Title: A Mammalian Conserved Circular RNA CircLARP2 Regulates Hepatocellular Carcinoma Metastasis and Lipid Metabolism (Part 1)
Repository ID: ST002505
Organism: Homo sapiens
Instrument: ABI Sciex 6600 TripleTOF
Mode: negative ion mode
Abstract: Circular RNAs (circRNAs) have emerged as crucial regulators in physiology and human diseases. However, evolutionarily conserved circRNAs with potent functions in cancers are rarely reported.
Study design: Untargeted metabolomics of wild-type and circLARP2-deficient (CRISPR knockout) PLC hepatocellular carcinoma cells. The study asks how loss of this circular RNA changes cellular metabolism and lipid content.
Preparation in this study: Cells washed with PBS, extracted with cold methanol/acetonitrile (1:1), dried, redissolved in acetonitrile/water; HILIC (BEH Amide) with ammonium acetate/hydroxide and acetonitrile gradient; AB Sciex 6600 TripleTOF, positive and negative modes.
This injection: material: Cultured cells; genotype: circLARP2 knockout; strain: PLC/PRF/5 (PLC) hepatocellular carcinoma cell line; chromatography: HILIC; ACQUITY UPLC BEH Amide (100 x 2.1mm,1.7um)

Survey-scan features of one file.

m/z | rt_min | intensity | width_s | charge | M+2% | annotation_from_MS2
483.1731 | 0.55 | 1.1e4 | 6 | - | - |
613.5389 | 0.55 | 1.0e4 | 3 | - | - |
277.1805 | 0.55 | 9.6e3 | 6 | - | - |
255.2328 | 0.56 | 1.4e6 | 3 | 1 | 1 |
227.2006 | 0.56 | 4.3e4 | 3 | 1 | - |
199.1703 | 0.56 | 3.8e4 | 4 | - | - |
294.1799 | 0.56 | 2.5e4 | 5 | - | - |
253.2166 | 0.56 | 2.4e4 | 3 | - | - |
171.1396 | 0.56 | 1.7e4 | 5 | - | - |
309.1693 | 0.56 | 1.4e4 | 3 | - | - |
818.5940 | 0.58 | 2.3e4 | 5 | - | - |
157.1223 | 0.59 | 2.0e5 | 4 | 1 | - |
744.5569 | 0.59 | 3.4e4 | 3 | 1 | - |
790.5624 | 0.59 | 3.0e4 | 3 | 1 | 20 |
716.5262 | 0.59 | 2.9e4 | 3 | 1 | 14 |
742.5391 | 0.59 | 2.3e4 | 3 | 1 | - |
819.5860 | 0.59 | 1.8e4 | 3 | - | - |
793.5372 | 0.59 | 1.7e4 | 3 | 1 | 19 |
746.5167 | 0.59 | 1.6e4 | 4 | - | - |
844.6097 | 0.59 | 1.3e4 | 3 | 1 | - |
816.5795 | 0.59 | 1.3e4 | 4 | 1 | - | C44H83NO10P-
790.5528 | 0.60 | 2.2e4 | 5 | 1 | 26 |
821.5634 | 0.61 | 1.7e4 | 5 | 1 | 18 |
365.1166 | 0.63 | 2.3e4 | 3 | - | - |
687.5446 | 0.64 | 1.5e4 | 3 | 1 | 16 |
287.1397 | 0.64 | 1.3e4 | 4 | - | - |
130.0583 | 0.64 | 1.1e4 | 5 | 1 | - |
761.5850 | 0.64 | 9.5e3 | 3 | - | - |
438.0275 | 0.65 | 9.7e3 | 4 | - | - |
61.9876 | 0.66 | 1.3e6 | 9 | - | - |
255.2325 | 0.67 | 2.5e5 | 7 | 1 | - |
371.0587 | 0.69 | 2.5e5 | 4 | 1 | 6 |
456.0372 | 0.69 | 1.8e4 | 5 | 1 | - |
187.0439 | 0.69 | 1.7e4 | 3 | - | - |
180.0328 | 0.70 | 5.6e4 | 6 | 1 | 9 |
227.2020 | 0.70 | 1.8e4 | 4 | - | - |
283.2632 | 0.71 | 1.3e5 | 9 | 1 | 2 |
199.1694 | 0.72 | 2.9e4 | 3 | - | - |
195.1385 | 0.72 | 1.2e4 | 5 | 1 | - |
239.1276 | 0.73 | 1.1e4 | 9 | - | - |
